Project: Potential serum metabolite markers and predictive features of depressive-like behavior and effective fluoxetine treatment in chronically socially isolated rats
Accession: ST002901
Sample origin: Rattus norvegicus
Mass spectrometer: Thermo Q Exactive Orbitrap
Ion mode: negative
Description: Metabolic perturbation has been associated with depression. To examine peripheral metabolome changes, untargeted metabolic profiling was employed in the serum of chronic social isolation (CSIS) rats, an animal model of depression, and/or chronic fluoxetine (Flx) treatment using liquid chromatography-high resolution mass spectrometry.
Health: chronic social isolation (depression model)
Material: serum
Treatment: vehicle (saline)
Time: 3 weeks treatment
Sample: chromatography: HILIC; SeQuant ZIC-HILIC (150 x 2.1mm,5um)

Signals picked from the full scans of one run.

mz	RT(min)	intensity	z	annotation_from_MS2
89.0250	3.31	4.3e7	1
425.0102	3.31	6.8e5	-
316.7389	3.36	5.7e5	-
126.9062	3.42	5.4e7	-
128.0366	3.47	1.6e7	1
246.9918	3.47	1.3e7	1
226.0184	3.47	9.2e6	1
261.0073	3.47	7.9e6	1
297.0978	3.47	4.4e6	1
229.0390	3.47	3.3e6	-
333.0074	3.47	2.3e6	1
621.4010	3.47	2.0e6	1
197.0324	3.47	9.5e5	-
323.0594	3.47	8.2e5	-
161.0465	3.47	7.9e5	-
115.0050	3.47	6.7e5	-
164.0520	3.47	5.5e5	-
171.0421	3.47	5.5e5	-
89.0250	3.52	1.1e8	1
119.0363	3.52	4.7e7	1
87.0094	3.52	3.4e7	1
61.9882	3.52	9.3e6	-
90.0284	3.52	3.4e6	1
160.0448	3.52	2.3e6	-
129.0570	3.52	2.3e6	1
245.0124	3.52	2.0e6	-
133.0519	3.52	1.9e6	1
167.0359	3.52	1.7e6	1
361.0533	3.52	1.2e6	-
126.9372	3.52	8.8e5	-
225.0884	3.52	8.7e5	-
117.0207	3.52	7.8e5	1
103.0411	3.52	7.7e5	-
115.0414	3.52	7.2e5	-
96.9611	3.52	5.7e5	-
216.9817	3.57	3.8e8	1
189.0413	3.57	7.3e7	1
194.0466	3.57	4.3e7	1
137.0256	3.57	2.0e7	1
242.0132	3.57	1.8e7	1
275.0231	3.57	5.3e6	1
172.9922	3.57	2.9e6	1
138.0289	3.57	2.0e6	1
150.0571	3.57	1.7e6	1
129.0207	3.57	1.6e6	1
93.0351	3.57	1.4e6	-
174.0178	3.57	1.4e6	-
273.0074	3.57	1.3e6	1
210.0085	3.57	1.2e6	-
100.0050	3.57	1.1e6	-
162.0571	3.57	5.4e5	-
389.0989	3.63	1.2e6	-
407.0288	3.63	5.8e5	-
89.0251	3.68	4.8e7	-
146.0470	3.79	3.8e6	1
382.2558	3.85	1.8e6	1
188.0572	3.85	1.1e6	1
61.9882	3.90	1.2e7	-
354.2247	3.90	5.7e6	1
187.0427	3.90	1.7e6	1
132.8690	3.90	5.9e5	-
61.9882	4.01	3.0e7	1
146.9671	4.01	8.5e5	-
247.0631	4.01	8.1e5	1
88.0410	4.01	5.8e5	1
194.0427	4.01	5.4e5	-
175.0256	4.06	2.1e6	-
147.0311	4.06	1.5e6	1
194.0498	4.06	9.8e5	-	C6H13NO4S [M-H]-
217.0528	4.06	9.2e5	1
61.9882	4.12	2.4e7	1
90.0284	4.17	1.5e6	-
258.9917	4.22	2.1e6	1
87.0094	4.22	2.0e6	-
498.2895	4.34	2.8e6	1
89.0250	4.39	3.7e7	-
216.9817	4.44	2.1e6	1
61.9883	4.44	1.4e6	-
327.0721	4.50	1.0e6	1
89.0250	4.56	3.2e7	-
212.0030	4.67	3.4e7	1
425.0120	4.67	1.4e6	1
672.0750	4.67	7.8e5	1
231.9924	4.72	1.4e6	1
89.0250	4.94	3.2e7	-
87.0094	4.94	1.8e6	-
174.0416	4.94	1.1e6	1
254.9820	5.05	1.4e7	1	C6H7O9S-
61.9882	5.16	1.6e6	-
245.0781	5.16	9.5e5	1
187.0733	5.22	1.7e6	1	C7H11N2O4-
281.0546	5.22	1.3e6	1
291.0835	5.22	8.0e5	1
308.0736	5.22	5.7e5	1
105.0205	5.27	1.8e6	1
185.0134	5.27	8.8e5	1
306.0580	5.50	2.3e6	1
227.9978	5.50	1.2e6	1
243.0624	5.55	8.2e6	1
279.0390	5.55	6.0e6	1
